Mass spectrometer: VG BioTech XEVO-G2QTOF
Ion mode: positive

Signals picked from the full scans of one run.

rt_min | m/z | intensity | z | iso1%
9.03 | 114.019 | 3.4e2 | - | -
9.03 | 140.997 | 4.9e2 | - | -
9.04 | 141.958 | 5.7e2 | - | -
9.04 | 116.072 | 5.4e2 | - | -
9.04 | 182.963 | 4.0e2 | - | -
9.04 | 156.991 | 3.5e2 | - | -
9.04 | 284.912 | 5.5e2 | - | -
9.04 | 89.509 | 4.1e2 | - | -
9.06 | 110.521 | 4.0e2 | - | -
9.06 | 131.533 | 3.9e2 | - | -
9.07 | 99.513 | 4.2e2 | - | -
9.08 | 113.017 | 8.1e2 | - | -
9.08 | 169.981 | 4.0e2 | - | -
9.08 | 98.514 | 3.8e2 | - | -
9.08 | 143.959 | 3.5e2 | - | -
9.08 | 128.952 | 3.8e2 | - | -
9.09 | 223.990 | 4.3e2 | - | -
9.09 | 169.978 | 4.4e2 | - | -
9.09 | 102.128 | 5.6e2 | - | -
9.09 | 110.522 | 4.6e2 | - | -
9.10 | 154.991 | 3.7e2 | - | -
9.11 | 141.000 | 5.2e2 | - | -
9.12 | 99.514 | 3.8e2 | - | -
9.12 | 116.071 | 5.6e2 | - | -
9.13 | 140.996 | 5.4e2 | - | -
9.13 | 171.148 | 4.4e2 | - | -
9.13 | 282.912 | 3.6e2 | - | -
9.13 | 91.503 | 5.8e2 | - | -
9.13 | 182.988 | 4.2e2 | - | -
9.14 | 128.951 | 4.7e2 | - | -
9.14 | 182.985 | 4.8e2 | - | -
9.15 | 284.909 | 5.3e2 | - | -
9.15 | 141.958 | 5.4e2 | - | -
9.15 | 130.968 | 3.6e2 | - | -
9.16 | 223.985 | 3.7e2 | - | -
9.16 | 241.887 | 3.5e2 | - | -
9.16 | 131.534 | 4.8e2 | - | -
9.17 | 201.976 | 3.7e2 | - | -
9.18 | 114.016 | 3.4e2 | - | -
9.18 | 128.952 | 4.3e2 | - | -
9.19 | 90.502 | 7.5e2 | - | -
9.19 | 284.912 | 5.6e2 | - | -
9.19 | 397.385 | 3.9e2 | - | -
9.19 | 182.960 | 3.9e2 | - | -
9.19 | 110.522 | 3.6e2 | - | -
9.19 | 102.131 | 4.7e2 | - | -
9.19 | 223.990 | 3.8e2 | - | -
9.21 | 102.128 | 4.3e2 | - | -
9.21 | 141.986 | 4.9e2 | - | -
9.22 | 165.984 | 3.7e2 | - | -
9.22 | 456.684 | 6.4e2 | 1 | 27
9.22 | 397.383 | 4.2e2 | - | -
9.23 | 613.411 | 4.2e2 | - | -
9.23 | 223.989 | 5.1e2 | - | -
9.24 | 89.507 | 8.1e2 | - | -
9.24 | 182.986 | 7.1e2 | - | -
9.24 | 613.419 | 3.9e2 | - | -
9.26 | 613.411 | 4.1e2 | - | -
9.26 | 256.916 | 4.0e2 | - | -
9.28 | 116.071 | 5.7e2 | - | -
9.28 | 397.388 | 4.2e2 | - | -
9.28 | 397.382 | 3.6e2 | - | -
9.29 | 284.913 | 5.9e2 | - | -
9.29 | 128.952 | 3.4e2 | - | -
9.30 | 141.983 | 6.0e2 | - | -
9.30 | 114.018 | 3.5e2 | - | -
9.30 | 91.505 | 7.1e2 | - | -
9.30 | 174.956 | 3.4e2 | - | -
9.31 | 223.992 | 4.1e2 | - | -
9.31 | 109.522 | 4.3e2 | - | -
9.31 | 143.960 | 4.2e2 | - | -
9.32 | 286.908 | 3.9e2 | - | -
9.32 | 397.373 | 3.5e2 | - | -
9.32 | 141.986 | 5.5e2 | - | -
9.33 | 156.991 | 4.6e2 | - | -
9.33 | 282.910 | 3.5e2 | - | -
9.33 | 284.912 | 5.6e2 | - | -
9.33 | 90.498 | 5.3e2 | - | -
9.34 | 91.503 | 8.7e2 | - | -
9.34 | 141.960 | 6.4e2 | - | -
9.35 | 397.382 | 3.4e2 | - | -
9.37 | 182.962 | 4.2e2 | - | -
9.37 | 99.513 | 4.0e2 | - | -
9.37 | 130.967 | 3.5e2 | - | -
9.37 | 165.984 | 3.4e2 | - | -
9.37 | 131.534 | 3.6e2 | - | -
9.38 | 91.505 | 8.4e2 | - | -
9.38 | 110.522 | 3.8e2 | - | -
9.39 | 169.977 | 3.5e2 | - | -
9.39 | 186.957 | 8.5e2 | - | -
9.39 | 223.990 | 4.2e2 | - | -
9.40 | 89.510 | 4.1e2 | - | -
9.40 | 397.380 | 4.1e2 | - | -
9.41 | 520.342 | 5.3e2 | - | -
9.41 | 223.989 | 4.3e2 | - | -
9.41 | 201.205 | 5.1e2 | - | -
9.41 | 171.148 | 4.0e2 | - | -
9.41 | 91.502 | 6.4e2 | - | -
9.41 | 116.071 | 5.0e2 | - | -
9.41 | 182.986 | 4.7e2 | - | -
9.42 | 131.536 | 4.6e2 | - | -
9.42 | 102.129 | 4.8e2 | - | -
9.43 | 256.919 | 3.6e2 | - | -
9.43 | 182.988 | 4.5e2 | - | -
9.43 | 156.991 | 4.5e2 | - | -
9.43 | 113.964 | 3.5e2 | - | -
9.45 | 116.072 | 5.7e2 | - | -
9.45 | 397.383 | 4.8e2 | - | -
9.46 | 89.505 | 3.8e2 | - | -
9.46 | 109.522 | 4.7e2 | - | -
9.46 | 156.991 | 3.5e2 | - | -
9.47 | 243.885 | 4.4e2 | - | -
9.48 | 171.149 | 3.6e2 | - | -
9.48 | 186.957 | 8.3e2 | - | -
9.48 | 241.884 | 3.4e2 | - | -
9.48 | 223.988 | 4.6e2 | - | -
9.49 | 91.500 | 3.4e2 | - | -
9.50 | 282.912 | 3.6e2 | - | -
9.51 | 91.504 | 8.4e2 | - | -
9.51 | 110.521 | 3.8e2 | - | -
9.51 | 154.991 | 3.4e2 | - | -
9.51 | 154.968 | 3.4e2 | - | -
9.52 | 143.960 | 4.6e2 | - | -
9.53 | 171.149 | 3.8e2 | - | -
9.54 | 178.990 | 3.5e2 | - | -
9.54 | 243.886 | 3.4e2 | - | -
9.54 | 284.914 | 5.5e2 | - | -
9.55 | 256.917 | 3.7e2 | - | -
9.55 | 131.534 | 3.9e2 | - | -
9.55 | 141.963 | 4.5e2 | - | -
9.55 | 182.963 | 4.4e2 | - | -
9.55 | 89.508 | 8.0e2 | - | -
9.55 | 223.989 | 5.7e2 | - | -
9.56 | 284.910 | 4.8e2 | - | -
9.56 | 143.959 | 4.1e2 | - | -
9.56 | 141.984 | 6.9e2 | - | -
9.56 | 141.959 | 6.0e2 | - | -
9.57 | 99.513 | 4.2e2 | - | -
9.57 | 223.990 | 5.7e2 | - | -
9.57 | 102.128 | 5.4e2 | - | -
9.57 | 128.951 | 3.4e2 | - | -
9.58 | 160.984 | 3.6e2 | - | -
9.58 | 140.996 | 7.1e2 | - | -
9.60 | 141.962 | 4.6e2 | - | -
9.60 | 256.915 | 3.6e2 | - | -
9.60 | 91.507 | 3.8e2 | - | -
9.61 | 171.152 | 3.6e2 | - | -
9.61 | 89.509 | 5.1e2 | - | -
9.62 | 223.993 | 3.9e2 | - | -
9.62 | 131.533 | 3.5e2 | - | -
9.62 | 141.983 | 4.8e2 | - | -
9.62 | 286.908 | 3.8e2 | - | -
9.62 | 182.988 | 3.4e2 | - | -
9.62 | 284.911 | 5.9e2 | - | -
9.63 | 131.535 | 5.3e2 | - | -
9.63 | 156.991 | 3.8e2 | - | -
9.63 | 185.991 | 3.4e2 | - | -
9.63 | 143.959 | 5.1e2 | - | -
9.63 | 171.150 | 4.0e2 | - | -
9.63 | 114.018 | 3.9e2 | - | -
9.64 | 182.986 | 5.2e2 | - | -
9.64 | 131.536 | 4.9e2 | - | -
9.65 | 195.994 | 3.6e2 | - | -
9.65 | 141.959 | 4.0e2 | - | -
9.66 | 241.885 | 3.5e2 | - | -
9.66 | 186.959 | 4.5e2 | - | -
9.66 | 182.963 | 3.6e2 | - | -
9.67 | 116.072 | 6.0e2 | - | -
9.67 | 182.988 | 4.3e2 | - | -
9.68 | 143.962 | 4.3e2 | - | -
9.68 | 142.992 | 4.0e2 | - | -
9.69 | 91.504 | 7.9e2 | - | -
9.69 | 90.501 | 7.2e2 | - | -
9.69 | 99.514 | 3.8e2 | - | -
9.70 | 267.174 | 6.3e2 | - | -
9.70 | 182.963 | 4.0e2 | - | -
9.70 | 131.532 | 3.9e2 | - | -
9.71 | 160.984 | 3.7e2 | - | -
9.71 | 223.989 | 7.0e2 | - | -
9.71 | 182.987 | 5.0e2 | - | -
9.72 | 267.177 | 3.5e2 | - | -
9.72 | 284.914 | 5.7e2 | - | -
9.73 | 357.157 | 3.8e2 | - | -
9.74 | 331.284 | 5.1e2 | - | -
9.74 | 204.142 | 4.3e2 | - | -
9.74 | 356.660 | 3.5e2 | - | -
9.75 | 131.535 | 3.6e2 | - | -
9.75 | 131.533 | 3.9e2 | - | -
9.75 | 356.161 | 5.2e2 | - | -
9.75 | 241.885 | 3.9e2 | - | -
9.75 | 313.274 | 5.1e2 | - | -
9.76 | 243.886 | 4.6e2 | - | -
9.76 | 143.956 | 3.8e2 | - | -
9.76 | 165.984 | 3.4e2 | - | -
9.76 | 284.912 | 6.1e2 | - | -
9.76 | 204.139 | 7.2e2 | - | -
9.76 | 89.505 | 4.8e2 | - | -
9.76 | 356.157 | 3.5e2 | - | -
9.77 | 115.965 | 4.4e2 | - | -
9.77 | 142.992 | 4.0e2 | - | -
